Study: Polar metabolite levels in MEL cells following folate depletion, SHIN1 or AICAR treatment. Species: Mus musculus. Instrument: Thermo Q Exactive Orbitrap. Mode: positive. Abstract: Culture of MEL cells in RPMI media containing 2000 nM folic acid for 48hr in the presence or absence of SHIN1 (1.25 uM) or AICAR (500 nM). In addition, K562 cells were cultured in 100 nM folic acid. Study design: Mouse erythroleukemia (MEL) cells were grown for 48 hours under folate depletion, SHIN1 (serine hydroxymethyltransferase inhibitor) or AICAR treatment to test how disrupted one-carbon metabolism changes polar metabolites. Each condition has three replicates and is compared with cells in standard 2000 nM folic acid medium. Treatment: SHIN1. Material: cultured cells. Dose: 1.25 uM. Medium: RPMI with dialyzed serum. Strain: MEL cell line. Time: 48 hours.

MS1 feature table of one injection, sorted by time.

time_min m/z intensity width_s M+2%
2.13 310.113 4.0e5 14 -
2.13 904.591 3.8e5 6 -
2.13 286.092 3.6e5 17 -
2.13 362.108 3.6e5 16 -
2.13 251.076 3.5e5 6 -
2.13 312.071 3.1e5 9 -
2.13 371.228 2.7e5 10 -
2.13 421.109 2.5e5 6 -
2.13 294.118 2.5e5 16 -
2.13 483.329 2.3e5 12 -
2.13 282.279 4.8e5 19 -
2.13 408.114 4.2e5 10 -
2.13 284.088 3.2e5 10 -
2.13 255.061 2.6e5 4 -
2.15 301.285 1.8e6 10 -
2.15 721.593 1.5e6 59 -
2.15 216.087 1.1e6 25 -
2.15 182.045 9.2e5 9 -
2.15 237.061 9.0e5 6 -
2.15 242.175 7.5e5 10 -
2.15 472.276 6.6e5 8 -
2.15 206.103 6.5e5 10 -
2.15 225.196 6.1e5 10 -
2.15 146.118 5.7e5 7 -
2.15 171.149 5.7e5 23 -
2.15 338.160 5.2e5 7 -
2.15 330.082 5.1e5 32 -
2.15 275.016 4.3e5 4 -
2.15 194.045 4.2e5 6 -
2.15 280.139 4.0e5 6 -
2.15 203.075 4.0e5 7 -
2.15 461.348 3.3e5 22 -
2.15 358.207 3.0e5 7 -
2.15 316.103 2.9e5 12 -
2.15 297.072 2.4e5 12 -
2.15 454.330 2.3e5 4 -
2.16 321.133 1.7e6 7 -
2.18 259.042 2.0e6 6 -
2.18 290.087 1.8e6 10 -
2.18 229.034 1.5e6 7 -
2.18 294.082 1.3e6 7 -
2.18 336.129 1.1e6 7 -
2.18 241.118 8.0e5 9 -
2.18 258.134 7.3e5 7 -
2.18 331.108 6.6e5 6 -
2.18 154.050 6.0e5 14 -
2.18 320.098 5.7e5 22 -
2.18 266.173 5.3e5 6 -
2.18 303.123 4.8e5 6 -
2.18 492.107 4.7e5 7 -
2.18 272.258 4.5e5 12 -
2.18 240.232 4.1e5 7 -
2.18 347.108 3.8e5 12 -
2.18 355.225 3.0e5 10 -
2.18 353.135 2.9e5 4 -
2.18 344.098 2.8e5 13 -
2.18 345.093 2.7e5 12 -
2.18 255.170 2.6e5 10 -
2.18 352.124 2.4e5 23 -
2.18 329.098 2.4e5 13 -
2.18 282.118 2.3e5 3 -
2.18 274.274 2.1e5 7 -
2.20 508.130 1.9e6 7 -
2.20 151.050 1.2e6 7 -
2.20 198.040 1.1e6 14 -
2.20 266.223 9.0e5 7 -
2.20 240.050 7.6e5 7 -
2.20 517.100 5.1e5 7 -
2.20 534.127 4.7e5 6 -
2.20 168.029 4.5e5 10 -
2.20 298.274 4.5e5 14 -
2.20 291.071 4.2e5 6 -
2.20 309.254 4.2e5 13 -
2.20 450.322 3.8e5 12 -
2.20 432.311 3.5e5 9 -
2.20 440.278 3.4e5 10 -
2.20 316.285 3.1e5 10 -
2.20 311.198 2.7e5 10 -
2.20 513.086 2.5e5 7 -
2.20 354.103 2.4e5 9 -
2.20 256.082 1.5e6 6 -
2.20 491.104 1.5e6 7 -
2.20 285.108 5.8e5 12 -
2.20 256.092 4.9e5 11 -
2.20 428.249 3.7e5 7 -
2.20 314.181 3.3e5 6 -
2.20 341.098 2.7e5 9 -
2.22 197.092 1.9e6 9 -
2.22 114.055 1.7e6 9 -
2.22 169.097 1.5e6 9 -
2.22 264.071 1.3e6 6 -
2.22 248.211 1.2e6 22 -
2.22 144.066 1.2e6 9 -
2.22 219.064 1.2e6 6 -
2.22 135.102 1.1e6 6 -
2.22 132.066 1.1e6 7 -
2.22 239.175 1.0e6 7 -
2.22 274.032 9.7e5 8 -
2.22 430.098 9.5e5 7 -
2.22 271.093 9.5e5 33 -
